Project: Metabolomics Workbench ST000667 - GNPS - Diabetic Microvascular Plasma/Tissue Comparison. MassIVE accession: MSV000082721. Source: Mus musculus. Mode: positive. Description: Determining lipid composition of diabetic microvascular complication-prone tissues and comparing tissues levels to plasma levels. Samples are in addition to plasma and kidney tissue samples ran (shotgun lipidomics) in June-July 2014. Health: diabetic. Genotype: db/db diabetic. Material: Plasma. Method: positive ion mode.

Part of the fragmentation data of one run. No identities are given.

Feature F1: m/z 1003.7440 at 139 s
# m/z,norm. int.
319.195,13
337.209,3
393.231,20
546.353,8
569.806,3
570.308,6
649.465,100
655.474,4
698.435,3
747.393,3
747.433,13
747.502,3
943.653,27
1003.736,68

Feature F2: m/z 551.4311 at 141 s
# m/z,norm. int.
104.107,24
184.073,70
185.076,13
295.194,48
313.205,16
341.301,13
447.294,9
506.357,100
507.362,47
518.223,8
521.268,38
522.267,15
533.368,8
551.431,21

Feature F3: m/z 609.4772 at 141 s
# m/z,norm. int.
86.097,15
184.073,14
232.982,15
293.002,27
311.009,6
415.205,46
489.221,100
507.233,17
538.387,13
549.243,45
549.350,11
551.385,13
592.369,13
592.446,9

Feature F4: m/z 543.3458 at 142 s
# m/z,norm. int.
86.099,1
104.108,10
162.946,2
240.100,2
323.226,1
341.303,4
459.217,3
477.233,1
503.241,1
506.287,3
506.357,13
513.809,7
541.590,1
543.342,100

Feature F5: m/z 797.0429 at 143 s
# m/z,norm. int.
104.108,3
184.073,6
487.275,17
506.353,5
524.319,1
524.369,72
538.384,2
544.606,1
546.349,100
797.033,24

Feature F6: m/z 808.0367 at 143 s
# m/z,norm. int.
104.107,3
487.274,23
546.348,100
627.464,1

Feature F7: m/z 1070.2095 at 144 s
# m/z,norm. int.
104.108,2
487.276,31
524.365,5
538.378,2
546.348,100
547.352,11
627.466,3
1047.729,8
1070.208,43

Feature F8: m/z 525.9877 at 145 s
# m/z,norm. int.
60.083,2
86.098,6
104.108,22
105.111,6
125.000,10
166.063,2
184.073,100
185.076,27
258.109,2
341.305,2
342.308,5
448.289,3
507.361,44
523.692,4

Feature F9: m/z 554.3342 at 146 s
# m/z,norm. int.
104.107,20
184.074,14
203.008,7
223.070,7
285.001,8
355.064,34
371.103,60
487.272,17
494.173,40
496.337,11
536.394,9
546.349,25
546.376,12
554.331,100

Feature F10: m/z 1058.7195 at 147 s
# m/z,norm. int.
104.108,1
184.074,1
487.279,2
506.362,1
524.370,22
538.381,1
546.348,11
627.458,1
966.617,1
1047.731,68
1048.735,1
1055.332,1
1058.716,100

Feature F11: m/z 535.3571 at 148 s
# m/z,norm. int.
104.108,12
184.072,8
195.033,4
341.306,4
356.203,3
431.238,3
443.241,3
487.277,14
490.316,7
506.359,29
508.324,7
524.369,34
526.348,7
535.354,100

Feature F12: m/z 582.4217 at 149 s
# m/z,norm. int.
104.108,4
184.074,14
341.305,1
506.359,10
522.693,1
524.369,100
582.422,10

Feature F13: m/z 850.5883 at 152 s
# m/z,norm. int.
104.108,1
465.238,19
487.277,16
546.353,66
568.239,1
568.336,8
667.457,1
709.386,1
730.420,1
790.376,1
790.427,2
791.443,2
832.445,1
850.588,100

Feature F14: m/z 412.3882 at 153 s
# m/z,norm. int.
59.062,21
123.115,2
151.026,1
217.017,19
218.020,32
374.323,2
376.316,100
377.318,2
377.344,3
395.251,1
395.309,16
395.342,1
395.358,10
412.391,29

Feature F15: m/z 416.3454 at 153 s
# m/z,norm. int.
57.074,4
59.062,52
123.119,9
127.120,2
185.010,14
199.076,2
299.191,9
337.162,3
378.316,26
381.299,13
399.251,59
399.356,13
416.347,100

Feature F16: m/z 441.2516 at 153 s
# m/z,norm. int.
321.209,100
339.219,25
381.230,18
399.239,2
441.251,1

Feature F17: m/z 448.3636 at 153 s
# m/z,norm. int.
59.064,47
116.968,8
117.970,10
171.143,7
195.035,31
196.038,20
253.084,16
254.093,18
388.210,10
388.242,27
390.071,8
395.326,8
406.249,10
448.360,100

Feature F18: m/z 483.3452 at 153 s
# m/z,norm. int.
62.061,2
216.063,2
283.184,2
305.234,1
310.315,2
311.310,8
321.215,2
322.218,2
341.303,13
342.308,100
421.274,1
422.270,6
423.197,2
465.314,28

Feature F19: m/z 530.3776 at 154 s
# m/z,norm. int.
104.107,5
161.017,3
279.944,1
341.305,4
427.284,4
470.125,2
470.172,2
471.303,41
474.150,2
495.242,2
495.290,2
495.332,1
528.667,1
530.377,100

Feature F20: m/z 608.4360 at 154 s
# m/z,norm. int.
104.113,1
184.076,17
195.037,4
353.263,10
532.391,4
548.341,2
550.383,100
591.374,1
608.437,18

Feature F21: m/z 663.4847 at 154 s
# m/z,norm. int.
321.209,100
322.208,2
339.219,33
380.242,1
381.227,6
381.257,1
542.226,1
603.464,98
646.415,1

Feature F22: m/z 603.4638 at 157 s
# m/z,norm. int.
195.038,8
321.210,91
339.222,26
395.176,11
409.303,6
437.198,9
439.186,3
483.203,8
483.228,6
542.224,3
543.219,10
543.243,10
543.318,5
603.463,100

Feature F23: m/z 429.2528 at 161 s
# m/z,norm. int.
98.979,1
116.971,2
191.022,3
195.035,5
295.195,100
309.210,13
313.204,28
313.231,2
327.218,6
331.214,4
369.016,2
369.230,16
371.056,5
429.251,86

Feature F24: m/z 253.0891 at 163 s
# m/z,norm. int.
59.063,45
88.939,3
114.955,3
116.968,83
134.978,7
152.990,2
195.035,100
253.088,14

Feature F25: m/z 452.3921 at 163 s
# m/z,norm. int.
59.061,9
89.061,20
133.086,16
149.022,8
239.147,52
258.185,7
285.282,9
332.239,10
417.338,18
417.389,7
435.245,7
435.312,7
435.370,100
452.390,78

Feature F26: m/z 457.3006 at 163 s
# m/z,norm. int.
59.063,31
217.016,21
232.978,87
256.965,27
314.982,61
336.973,63
378.917,22
396.978,100
396.998,34
397.229,80
399.245,23
437.286,48

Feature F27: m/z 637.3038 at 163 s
# m/z,norm. int.
147.116,1
239.044,1
337.021,5
393.090,5
469.119,4
525.177,14
577.221,1
579.375,1
581.240,53
637.300,100

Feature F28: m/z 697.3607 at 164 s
# m/z,norm. int.
59.062,8
60.064,1
337.026,1
367.140,1
393.081,3
427.028,1
503.315,1
525.176,3
581.238,20
637.247,1
637.303,45
638.284,1
638.313,1
697.361,100

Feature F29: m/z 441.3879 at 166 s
# m/z,norm. int.
59.063,14
195.028,6
298.950,7
320.211,5
321.209,100
321.231,14
323.235,3
339.216,4
339.234,22
380.951,17
381.239,57
381.267,14
405.364,3
441.390,21

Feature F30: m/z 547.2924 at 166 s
# m/z,norm. int.
116.968,8
195.036,54
217.017,100
239.001,8
295.200,7
353.240,6
427.007,23
427.033,9
429.246,11
487.025,7
487.041,7
487.241,14
527.227,7
547.285,43

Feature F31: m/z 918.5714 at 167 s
# m/z,norm. int.
562.245,1
562.366,2
581.236,2
637.294,5
765.266,2
767.280,2
783.269,4
783.287,6
805.310,4
858.556,1
883.309,1
883.345,20
901.356,100
918.575,2

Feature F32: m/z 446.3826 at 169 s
# m/z,norm. int.
181.953,68
291.155,21
297.278,100
336.194,23
360.011,23
364.328,52
369.365,23
373.241,29
380.285,66
405.303,42
410.222,55
429.240,31
429.297,22
429.331,44

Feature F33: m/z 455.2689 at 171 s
# m/z,norm. int.
261.118,2
320.187,1
321.209,100
339.218,24
395.246,18
455.266,49

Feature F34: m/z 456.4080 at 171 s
# m/z,norm. int.
98.975,1
137.100,1
321.209,38
322.213,100
339.227,11
340.220,25
355.208,2
366.239,2
396.246,34
421.361,1
454.806,2

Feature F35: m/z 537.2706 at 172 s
# m/z,norm. int.
195.000,3
195.037,3
213.003,6
300.054,1
379.273,3
403.212,27
416.037,3
475.738,4
476.927,2
477.248,100
520.149,2
537.273,32

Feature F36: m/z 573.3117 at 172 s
# m/z,norm. int.
116.972,3
195.037,9
217.016,100
235.033,3
321.213,4
379.276,15
379.298,3
439.185,3
455.272,6
479.195,6
513.214,4
513.233,6
553.229,15
573.314,23

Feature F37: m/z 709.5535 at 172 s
# m/z,norm. int.
353.070,4
353.164,17
353.250,54
353.267,94
379.281,100
589.281,5
649.291,76
709.550,53

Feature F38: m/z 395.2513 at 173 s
# m/z,norm. int.
98.938,4
195.118,5
201.044,34
201.101,4
219.056,14
232.984,3
265.120,2
274.944,11
321.210,100
335.228,10
339.217,36
339.268,3
378.327,10
395.247,81

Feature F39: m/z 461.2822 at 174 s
# m/z,norm. int.
104.992,11
321.211,4
327.224,3
379.281,100
401.262,13
426.329,2

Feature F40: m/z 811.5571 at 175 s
# m/z,norm. int.
321.206,31
339.220,14
377.251,3
395.244,37
455.266,100
617.176,24
659.487,17
677.501,1
677.532,2
707.417,1
749.539,2
751.506,2
751.545,18
811.554,84

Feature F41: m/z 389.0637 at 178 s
# m/z,norm. int.
116.968,29
134.979,5
152.989,2
195.036,100
329.008,2
371.053,19
389.063,6

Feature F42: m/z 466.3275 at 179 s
# m/z,norm. int.
149.024,12
195.035,40
225.069,11
294.316,100
312.328,68
361.964,19
392.293,23
406.259,25
406.279,10
448.326,59
449.105,16
449.274,16
449.296,16
449.362,27

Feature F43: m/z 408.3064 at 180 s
# m/z,norm. int.
81.021,8
136.075,6
178.119,7
192.135,6
206.151,12
220.171,9
221.174,52
248.159,6
250.176,100
266.171,19
266.188,7
362.305,13
406.286,16
408.308,64

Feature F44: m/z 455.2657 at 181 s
# m/z,norm. int.
167.043,1
195.035,1
261.108,2
321.208,100
335.051,1
335.225,5
339.222,30
353.237,2
365.235,1
395.247,24
455.266,64

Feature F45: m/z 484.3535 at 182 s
# m/z,norm. int.
175.014,13
231.077,20
298.164,4
321.213,5
323.217,2
326.158,5
355.200,26
369.346,3
395.244,2
411.265,100
431.301,2
467.322,6
467.388,2
484.360,7

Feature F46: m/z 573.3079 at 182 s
# m/z,norm. int.
174.968,4
195.036,21
217.019,100
379.282,27
411.053,11
439.163,7
453.186,11
455.267,5
479.196,7
513.180,7
513.260,7
513.315,4
553.231,15
573.310,43

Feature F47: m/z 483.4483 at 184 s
# m/z,norm. int.
59.062,100
89.062,23
133.085,40
177.113,23
214.987,42
255.121,19
283.174,93
284.178,64
318.921,17
342.316,22
465.349,20
466.355,31
466.384,99
483.445,17

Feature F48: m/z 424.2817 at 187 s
# m/z,norm. int.
89.063,10
149.019,3
149.029,17
149.132,3
167.035,5
237.147,34
239.147,12
266.153,6
274.981,9
406.263,8
407.328,3
407.352,11
422.258,14
424.275,100

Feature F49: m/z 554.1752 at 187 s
# m/z,norm. int.
207.031,11
223.063,32
225.041,8
266.999,23
268.977,4
281.052,30
285.010,8
297.077,4
299.062,4
341.017,3
355.069,88
371.101,100
537.145,10
554.177,20

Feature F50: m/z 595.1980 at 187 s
# m/z,norm. int.
59.062,44
408.993,11
414.955,15
551.267,17
595.202,100

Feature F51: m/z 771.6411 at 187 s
# m/z,norm. int.
81.073,2
95.084,4
147.114,12
173.135,18
175.145,18
195.041,16
209.150,3
209.173,14
228.210,12
244.192,50
771.646,100

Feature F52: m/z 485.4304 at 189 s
# m/z,norm. int.
59.063,21
100.112,11
175.016,14
323.221,15
324.229,22
355.197,19
356.206,31
370.344,14
370.363,9
411.267,34
412.268,100
468.333,24
468.412,10
485.425,74

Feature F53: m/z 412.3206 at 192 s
# m/z,norm. int.
59.065,4
107.071,5
195.135,5
217.017,100
218.020,99
232.984,3
255.159,4
275.257,24
330.247,9
351.306,14
352.311,99
377.339,11
395.311,9
395.346,12

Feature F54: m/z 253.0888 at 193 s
# m/z,norm. int.
59.063,43
88.938,4
92.933,1
114.952,3
116.969,81
118.986,1
134.979,7
152.990,4
195.036,100
253.090,12

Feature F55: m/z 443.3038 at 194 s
# m/z,norm. int.
98.977,1
309.210,28
322.190,2
323.226,100
324.231,2
327.221,10
341.236,36
345.234,2
359.250,3
383.246,20
383.285,1
401.256,7

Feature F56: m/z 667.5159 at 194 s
# m/z,norm. int.
309.209,19
323.226,32
327.219,6
341.236,17
345.228,1
353.229,1
359.246,3
383.246,6
401.257,1
607.494,31
625.512,2
665.382,1
667.517,100

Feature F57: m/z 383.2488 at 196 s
# m/z,norm. int.
323.225,100
324.226,3
341.236,41
342.234,1
359.246,3
366.345,1
383.254,18

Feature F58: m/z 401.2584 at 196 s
# m/z,norm. int.
59.063,7
136.931,11
289.067,28
323.229,100
341.236,40
343.195,29
365.312,5
383.234,19
383.259,35
384.332,24
384.341,14

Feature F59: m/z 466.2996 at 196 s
# m/z,norm. int.
59.066,1
253.251,4
343.197,13
401.252,8
405.943,11
406.232,61
423.243,9
424.240,12
431.250,13
431.267,100
448.265,12
449.250,6
449.274,43
466.295,85

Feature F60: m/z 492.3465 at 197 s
# m/z,norm. int.
163.110,9
175.110,22
195.036,3
213.091,16
251.044,15
269.152,52
307.106,24
325.215,100
363.172,46
419.236,40
429.100,3
475.194,3
475.296,70
492.339,81

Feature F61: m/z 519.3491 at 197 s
# m/z,norm. int.
116.967,16
177.026,10
195.035,100
235.079,77
245.225,4
339.196,7
356.208,8
357.215,11
359.196,5
459.226,7
460.251,6
461.293,55
461.317,5
519.349,26

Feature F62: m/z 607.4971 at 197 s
# m/z,norm. int.
59.062,4
195.030,5
195.037,4
217.029,6
262.964,1
323.225,100
341.239,38
359.246,8
487.222,4
487.254,2
549.315,3
549.446,4
607.498,75

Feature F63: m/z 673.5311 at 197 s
# m/z,norm. int.
195.031,1
329.242,100
367.281,17
389.265,8
479.328,1
479.399,1
575.383,2
613.491,6
613.518,3
631.491,1
631.510,4
631.535,1
673.528,64

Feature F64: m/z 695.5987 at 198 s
# m/z,norm. int.
217.018,7
329.245,4
350.304,4
351.308,100
369.330,1
411.047,14
501.372,4
579.556,1
580.532,10
635.489,3
695.595,25

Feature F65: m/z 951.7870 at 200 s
# m/z,norm. int.
323.225,8
341.236,12
383.238,22
411.048,9
607.488,18
607.512,20
667.350,15
667.517,100
667.560,4
831.519,4
889.531,9
891.736,34
951.792,13

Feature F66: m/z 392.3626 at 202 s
# m/z,norm. int.
59.063,100
65.045,2
149.022,13
150.028,12
167.036,3
190.180,2
204.189,9
205.156,4
206.208,6
234.205,41
250.202,23
271.941,19
289.950,3
392.366,76

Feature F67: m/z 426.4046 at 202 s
# m/z,norm. int.
59.063,46
83.084,5
195.037,7
307.259,2
317.292,7
325.231,9
391.351,8
391.360,5
408.348,8
409.369,64
426.404,100

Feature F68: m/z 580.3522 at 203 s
# m/z,norm. int.
116.967,9
134.977,2
152.987,1
184.073,2
195.035,100
196.038,1
562.416,1
580.354,17

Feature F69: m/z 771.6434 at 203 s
# m/z,norm. int.
163.146,14
173.128,18
175.149,21
181.162,16
209.173,16
211.173,15
228.200,11
244.195,100
427.010,46
480.273,16
577.447,13
711.310,20
711.478,52
754.529,26

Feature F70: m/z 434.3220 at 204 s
# m/z,norm. int.
189.110,19
216.136,39
217.142,38
231.149,15
232.151,19
233.153,57
289.216,100
361.235,17
362.197,14
376.206,57
378.228,37
417.260,14
417.294,24
419.264,20

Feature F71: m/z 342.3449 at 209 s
# m/z,norm. int.
59.063,100
83.088,2
118.030,1
151.154,1
180.975,2
195.035,2
284.296,17
289.280,2
301.070,3
301.146,3
307.261,2
307.297,5
325.309,34
342.343,21

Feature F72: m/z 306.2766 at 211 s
# m/z,norm. int.
139.074,5
186.002,11
219.176,10
289.134,2
289.267,3
306.281,100

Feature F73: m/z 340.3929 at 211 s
# m/z,norm. int.
95.050,4
109.099,4
113.060,4
123.118,5
137.098,4
137.130,4
165.163,3
196.989,3
225.189,4
253.213,4
287.268,4
305.284,8
323.294,100
340.394,97

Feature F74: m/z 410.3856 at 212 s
# m/z,norm. int.
115.076,22
140.106,35
149.022,100
167.035,9
261.138,20
279.156,17
375.324,5
393.227,38
393.268,5
393.324,11
393.365,11
395.345,8
395.360,21
395.381,5

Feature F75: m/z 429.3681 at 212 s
# m/z,norm. int.
59.062,100
111.060,1
195.038,8
219.070,1
309.179,3
327.060,3
329.009,2
369.132,2
369.279,4
371.052,10
371.091,3
411.293,13
429.369,38

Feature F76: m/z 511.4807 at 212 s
# m/z,norm. int.
59.063,43
59.071,7
109.104,10
116.055,28
164.021,100
369.268,36
390.962,37
390.994,28
408.973,10
450.303,40
469.281,31
494.422,32

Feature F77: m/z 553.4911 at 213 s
# m/z,norm. int.
59.064,33
116.967,11
184.074,5
195.036,63
217.019,12
433.149,3
433.238,7
433.247,17
491.271,15
495.439,4
553.491,100

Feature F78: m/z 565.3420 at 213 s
# m/z,norm. int.
116.968,9
152.993,3
195.036,92
195.066,2
268.951,7
310.993,15
329.007,17
353.046,5
356.075,1
369.868,1
371.054,100
400.903,3
504.937,5
505.284,2

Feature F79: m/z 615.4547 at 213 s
# m/z,norm. int.
59.062,9
89.061,3
97.101,3
133.088,6
177.115,15
253.090,5
256.964,2
421.233,8
480.789,3
481.221,5
553.240,9
555.223,3
606.945,20
615.452,100

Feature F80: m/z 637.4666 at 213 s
# m/z,norm. int.
99.122,5
195.035,10
403.362,13
526.014,5
575.256,4
577.238,4
637.468,100

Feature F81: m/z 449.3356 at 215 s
# m/z,norm. int.
59.063,51
116.967,4
195.039,8
197.040,4
255.003,4
255.095,4
329.973,6
346.978,4
387.306,9
404.999,4
414.314,5
431.383,4
432.262,7
449.335,100

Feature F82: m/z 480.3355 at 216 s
# m/z,norm. int.
223.067,9
280.195,7
281.049,15
281.200,9
286.306,6
297.083,7
371.095,14
436.270,6
445.379,8
450.288,7
451.295,24
463.129,15
463.397,61
480.332,100

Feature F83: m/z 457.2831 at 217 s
# m/z,norm. int.
59.063,10
232.982,8
256.963,11
274.968,7
293.004,7
314.987,25
323.226,100
337.244,8
341.236,31
355.245,7
374.938,8
396.984,58
397.264,17
457.281,79

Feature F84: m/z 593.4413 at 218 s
# m/z,norm. int.
59.065,5
89.059,6
116.969,4
133.088,5
177.112,6
195.036,42
310.305,5
341.303,7
341.339,5
399.251,6
471.229,4
533.279,5
584.929,22
593.441,100

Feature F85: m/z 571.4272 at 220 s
# m/z,norm. int.
59.062,6
89.060,5
133.083,4
195.037,6
341.339,5
377.324,8
390.933,3
428.253,4
460.034,5
465.242,3
466.902,4
467.244,4
562.914,51
571.424,100

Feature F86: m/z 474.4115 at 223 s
# m/z,norm. int.
109.100,3
167.141,4
195.036,7
195.135,17
196.042,4
280.106,6
325.310,53
331.185,3
414.262,4
439.326,4
439.372,3
457.329,23
457.390,4
474.411,100

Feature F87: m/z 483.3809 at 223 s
# m/z,norm. int.
59.062,27
214.986,17
270.280,23
283.179,21
284.177,27
340.943,20
349.240,100
363.252,33
367.252,36
381.260,32
423.181,17
423.270,45
466.381,23
483.376,75

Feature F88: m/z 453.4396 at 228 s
# m/z,norm. int.
59.063,64
133.087,2
217.018,3
239.148,4
240.151,3
259.066,15
352.216,1
393.268,2
418.325,2
435.415,2
436.317,1
436.342,2
436.376,1
453.441,100

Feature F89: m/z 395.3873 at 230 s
# m/z,norm. int.
59.062,88
60.065,10
69.071,3
83.086,3
97.103,2
109.102,4
111.117,2
123.117,3
137.132,2
151.146,2
201.043,4
232.983,2
378.327,3
395.384,100

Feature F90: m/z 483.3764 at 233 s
# m/z,norm. int.
59.062,32
195.037,23
214.989,21
270.280,51
283.173,46
284.178,52
349.242,33
362.936,62
362.974,15
363.255,100
381.273,32
423.281,62
441.296,15
466.386,36

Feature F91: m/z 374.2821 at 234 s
# m/z,norm. int.
116.966,3
163.071,2
325.304,8
357.299,12
374.280,100
